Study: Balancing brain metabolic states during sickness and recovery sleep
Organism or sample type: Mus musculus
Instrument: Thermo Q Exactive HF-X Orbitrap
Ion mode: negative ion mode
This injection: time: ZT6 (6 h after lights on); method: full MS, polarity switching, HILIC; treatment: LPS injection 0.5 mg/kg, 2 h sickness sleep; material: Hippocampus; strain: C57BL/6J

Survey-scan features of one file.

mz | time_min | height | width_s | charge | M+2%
120.0566 | 21.73 | 3.6e5 | 14 | - | -
163.0624 | 21.73 | 3.3e5 | 7 | - | -
101.0606 | 21.77 | 4.6e6 | 6 | - | -
134.0471 | 21.77 | 6.3e5 | 34 | - | -
123.0563 | 21.79 | 5.7e5 | 103 | - | -
84.0090 | 21.80 | 1.3e6 | 6 | - | -
85.0294 | 21.80 | 1.2e6 | 5 | - | -
121.0294 | 21.82 | 4.7e6 | 25 | - | -
89.0244 | 21.82 | 1.4e6 | 33 | - | -
87.0451 | 21.84 | 3.9e6 | 15 | - | -
166.0542 | 21.84 | 3.8e6 | 169 | - | -
255.2329 | 21.84 | 3.1e6 | 73 | - | -
171.1389 | 21.84 | 1.9e6 | 50 | - | -
126.0308 | 21.84 | 1.0e6 | 176 | - | -
78.9590 | 21.86 | 5.1e5 | 69 | - | -
85.0294 | 21.88 | 1.2e6 | 9 | - | -
83.0250 | 21.90 | 5.8e5 | 6 | - | -
106.0409 | 21.92 | 3.2e6 | 13 | - | -
166.9935 | 21.92 | 1.6e6 | 14 | - | -
84.0090 | 21.92 | 1.2e6 | 6 | - | -
143.1076 | 21.94 | 3.8e6 | 14 | - | -
116.9284 | 21.94 | 1.6e6 | 142 | - | -
169.0981 | 21.94 | 6.5e5 | 50 | - | -
138.0195 | 21.96 | 3.6e6 | 14 | - | -
93.0345 | 21.99 | 4.6e6 | 5 | - | -
121.0294 | 21.99 | 4.6e6 | 6 | - | -
96.9695 | 22.03 | 2.2e6 | 54 | - | -
93.0013 | 22.05 | 9.6e5 | 205 | - | -
87.0451 | 22.07 | 3.9e6 | 19 | - | -
89.0244 | 22.07 | 1.5e6 | 7 | - | -
107.0362 | 22.07 | 4.7e5 | 7 | - | -
91.0300 | 22.07 | 4.1e5 | 23 | - | -
82.0410 | 22.07 | 3.3e5 | 13 | - | -
93.0345 | 22.09 | 5.0e6 | 19 | - | -
121.0294 | 22.09 | 4.8e6 | 13 | - | -
101.0607 | 22.09 | 4.7e6 | 10 | - | -
143.1076 | 22.09 | 3.8e6 | 13 | - | -
138.0196 | 22.09 | 3.7e6 | 13 | - | -
73.0295 | 22.09 | 3.1e6 | 17 | - | -
129.0920 | 22.09 | 2.8e6 | 8 | - | -
85.0295 | 22.09 | 1.2e6 | 15 | - | -
174.0407 | 22.11 | 3.2e6 | 15 | - | -
112.9857 | 22.17 | 7.9e5 | 9 | - | -
93.0345 | 22.20 | 4.5e6 | 6 | - | -
143.1076 | 22.22 | 3.7e6 | 9 | - | -
84.0090 | 22.22 | 1.3e6 | 34 | - | -
138.0196 | 22.26 | 3.5e6 | 9 | - | -
171.1390 | 22.26 | 1.9e6 | 22 | - | -
85.0295 | 22.26 | 1.1e6 | 5 | - | -
75.0087 | 22.26 | 4.7e5 | 288 | - | -
129.0920 | 22.36 | 2.7e6 | 15 | - | -
174.0407 | 22.38 | 3.2e6 | 39 | - | -
89.0244 | 22.38 | 1.5e6 | 32 | - | -
163.0624 | 22.41 | 3.4e5 | 6 | - | -
109.0406 | 22.43 | 1.1e6 | 7 | 1 | -
107.0362 | 22.43 | 7.0e5 | 6 | - | -
132.0566 | 22.43 | 6.8e5 | 5 | - | -
91.0300 | 22.43 | 6.6e5 | 6 | - | -
120.0565 | 22.43 | 4.3e5 | 6 | - | -
145.0518 | 22.43 | 4.1e5 | 5 | - | -
105.0457 | 22.43 | 3.5e5 | 5 | - | -
101.0607 | 22.45 | 4.0e6 | 7 | - | -
101.0243 | 22.47 | 6.3e5 | 29 | - | -
93.0345 | 22.49 | 4.7e6 | 11 | - | -
121.0294 | 22.49 | 4.6e6 | 18 | - | -
143.1076 | 22.49 | 3.8e6 | 17 | - | -
112.0516 | 22.49 | 2.1e6 | 19 | - | -
129.0920 | 22.51 | 2.7e6 | 11 | - | -
134.0471 | 22.51 | 5.7e5 | 93 | - | -
87.0451 | 22.55 | 3.8e6 | 11 | - | -
84.0090 | 22.57 | 1.2e6 | 5 | - | -
93.0345 | 22.59 | 4.7e6 | 14 | - | -
85.0294 | 22.59 | 1.3e6 | 21 | - | -
171.1389 | 22.62 | 1.9e6 | 183 | - | -
83.0251 | 22.66 | 1.4e6 | 5 | - | -
84.0091 | 22.66 | 1.2e6 | 6 | - | -
107.0362 | 22.66 | 8.9e5 | 5 | - | -
136.0515 | 22.66 | 4.8e5 | 5 | - | -
82.0410 | 22.66 | 4.7e5 | 5 | - | -
121.0518 | 22.66 | 4.1e5 | 5 | - | -
163.0625 | 22.66 | 3.7e5 | 9 | - | -
148.0516 | 22.66 | 3.7e5 | 5 | - | -
122.0358 | 22.66 | 3.6e5 | 5 | - | -
101.0607 | 22.70 | 4.6e6 | 18 | - | -
121.0294 | 22.70 | 4.6e6 | 18 | - | -
143.1076 | 22.74 | 3.7e6 | 15 | - | -
166.9936 | 22.74 | 1.3e6 | 11 | - | -
85.0294 | 22.74 | 1.2e6 | 10 | - | -
93.0345 | 22.76 | 4.7e6 | 10 | - | -
106.0410 | 22.76 | 2.9e6 | 18 | - | -
84.0090 | 22.79 | 1.2e6 | 9 | - | -
78.9590 | 22.85 | 4.3e5 | 16 | - | -
105.0556 | 22.87 | 4.6e5 | 197 | - | -
85.0294 | 22.89 | 1.3e6 | 13 | - | -
165.0407 | 22.93 | 5.8e5 | 18 | - | -
101.0607 | 22.95 | 4.5e6 | 6 | - | -
121.0294 | 22.95 | 4.5e6 | 7 | - | -
166.9936 | 22.95 | 1.3e6 | 8 | - | -
112.0515 | 23.02 | 1.9e6 | 14 | - | -
166.9936 | 23.04 | 1.3e6 | 15 | - | -
101.0607 | 23.06 | 4.5e6 | 5 | - | -
112.9855 | 23.06 | 9.0e5 | 25 | - | -
106.0410 | 23.08 | 3.4e6 | 5 | 1 | -
73.0294 | 23.08 | 3.1e6 | 7 | - | -
255.2329 | 23.08 | 3.1e6 | 14 | - | -
129.0920 | 23.08 | 2.8e6 | 29 | - | -
101.0243 | 23.08 | 6.8e5 | 99 | - | -
132.0566 | 23.08 | 3.3e5 | 5 | - | -
101.0607 | 23.10 | 4.7e6 | 24 | - | -
138.0195 | 23.10 | 3.6e6 | 30 | - | -
85.0294 | 23.10 | 1.3e6 | 7 | - | -
84.0090 | 23.10 | 1.2e6 | 15 | - | -
87.0451 | 23.19 | 3.9e6 | 7 | - | -
106.0410 | 23.19 | 3.4e6 | 6 | - | -
84.0090 | 23.19 | 1.2e6 | 9 | - | -
107.0362 | 23.19 | 5.7e5 | 6 | - | -
91.0300 | 23.19 | 4.3e5 | 7 | - | -
93.0345 | 23.21 | 4.6e6 | 34 | - | -
143.1076 | 23.21 | 3.8e6 | 29 | - | -
73.0294 | 23.21 | 3.3e6 | 9 | - | -
78.9590 | 23.21 | 4.3e5 | 17 | - | -
85.0294 | 23.25 | 1.2e6 | 14 | - | -
87.0451 | 23.29 | 3.8e6 | 6 | - | -
107.0362 | 23.29 | 6.0e5 | 5 | - | -
91.0300 | 23.29 | 4.7e5 | 6 | - | -
87.0451 | 23.35 | 3.7e6 | 7 | - | -
96.9695 | 23.35 | 2.2e6 | 9 | - | -
112.0515 | 23.37 | 2.1e6 | 17 | - | -
89.0244 | 23.37 | 1.8e6 | 54 | - | -
87.0451 | 23.40 | 3.9e6 | 8 | - | -
84.0090 | 23.40 | 1.2e6 | 11 | - | -
121.0294 | 23.48 | 4.4e6 | 10 | - | -
174.0406 | 23.50 | 3.1e6 | 32 | - | -
255.2329 | 23.50 | 3.0e6 | 18 | - | -
96.9695 | 23.50 | 2.2e6 | 26 | - | -
73.0294 | 23.52 | 3.1e6 | 18 | - | -
106.0409 | 23.52 | 2.8e6 | 10 | 1 | 2
129.0920 | 23.52 | 2.8e6 | 125 | - | -
165.0407 | 23.52 | 6.2e5 | 34 | - | -
93.0345 | 23.56 | 4.5e6 | 5 | - | -
107.0362 | 23.56 | 7.8e5 | 5 | - | -
132.0565 | 23.56 | 6.0e5 | 5 | - | -
120.0565 | 23.56 | 4.0e5 | 7 | - | -
163.0624 | 23.56 | 3.6e5 | 9 | - | -
148.0515 | 23.56 | 3.4e5 | 10 | - | -
121.0294 | 23.58 | 4.7e6 | 11 | - | -
87.0450 | 23.58 | 4.0e6 | 7 | - | -
101.0607 | 23.59 | 4.7e6 | 17 | - | -
143.1076 | 23.59 | 3.7e6 | 21 | - | -
78.9590 | 23.59 | 4.7e5 | 66 | - | -
93.0345 | 23.61 | 4.6e6 | 5 | - | -
89.0243 | 23.61 | 1.6e6 | 8 | - | -
165.0407 | 23.63 | 6.7e5 | 128 | - | -
174.0406 | 23.67 | 3.0e6 | 27 | - | -
166.9935 | 23.67 | 1.3e6 | 14 | - | -
138.0195 | 23.69 | 3.7e6 | 18 | - | -
115.0400 | 23.69 | 1.1e6 | 221 | - | -
109.0406 | 23.71 | 1.1e6 | 6 | - | -
83.0250 | 23.71 | 1.0e6 | 17 | - | -
145.0518 | 23.71 | 3.3e5 | 5 | - | -
136.0515 | 23.71 | 3.3e5 | 6 | - | -
121.0518 | 23.71 | 3.3e5 | 5 | - | -
112.0515 | 23.73 | 1.9e6 | 15 | - | -
82.0410 | 23.73 | 3.5e5 | 6 | - | -
166.9935 | 23.80 | 1.3e6 | 22 | - | -
93.0345 | 23.84 | 4.6e6 | 50 | - | -
121.0294 | 23.84 | 4.4e6 | 14 | - | -
73.0294 | 23.84 | 3.0e6 | 19 | - | -
89.0244 | 23.84 | 1.7e6 | 26 | - | -
87.0451 | 23.90 | 3.8e6 | 14 | - | -
112.0515 | 23.90 | 2.0e6 | 18 | - | -
107.0362 | 23.94 | 3.7e5 | 11 | - | -
128.0352 | 23.98 | 4.9e6 | 9 | - | -
101.0607 | 23.98 | 4.6e6 | 15 | - | -
255.2329 | 23.98 | 3.1e6 | 80 | - | -
123.0215 | 23.98 | 3.8e5 | 26 | - | -
84.0090 | 24.03 | 1.2e6 | 70 | - | -
128.0351 | 24.07 | 4.4e6 | 7 | - | -
121.0293 | 24.11 | 4.6e6 | 17 | - | -
87.0450 | 24.11 | 3.9e6 | 10 | - | -
123.0215 | 24.11 | 4.0e5 | 8 | - | -
96.9695 | 24.15 | 2.2e6 | 16 | - | -
115.0399 | 24.15 | 1.0e6 | 74 | - | -
143.1076 | 24.19 | 3.7e6 | 46 | - | -
166.9935 | 24.19 | 1.3e6 | 8 | - | -
107.0362 | 24.22 | 3.3e5 | 5 | - | -
174.0406 | 24.24 | 2.9e6 | 39 | - | -
123.0215 | 24.24 | 4.1e5 | 10 | - | -
101.0607 | 24.30 | 4.7e6 | 15 | - | -
128.0352 | 24.38 | 4.8e6 | 16 | - | -
101.0608 | 24.38 | 4.5e6 | 6 | - | -
87.0452 | 24.39 | 3.8e6 | 6 | - | -
138.0195 | 24.39 | 3.7e6 | 62 | - | -
73.0295 | 24.39 | 2.9e6 | 22 | - | -
96.9695 | 24.39 | 2.1e6 | 33 | - | -
166.9936 | 24.39 | 1.2e6 | 27 | - | -
152.0352 | 24.39 | 4.9e5 | 239 | - | -
123.0215 | 24.39 | 4.4e5 | 11 | - | -
87.0451 | 24.43 | 3.8e6 | 16 | - | -
101.0607 | 24.45 | 4.5e6 | 14 | - | -
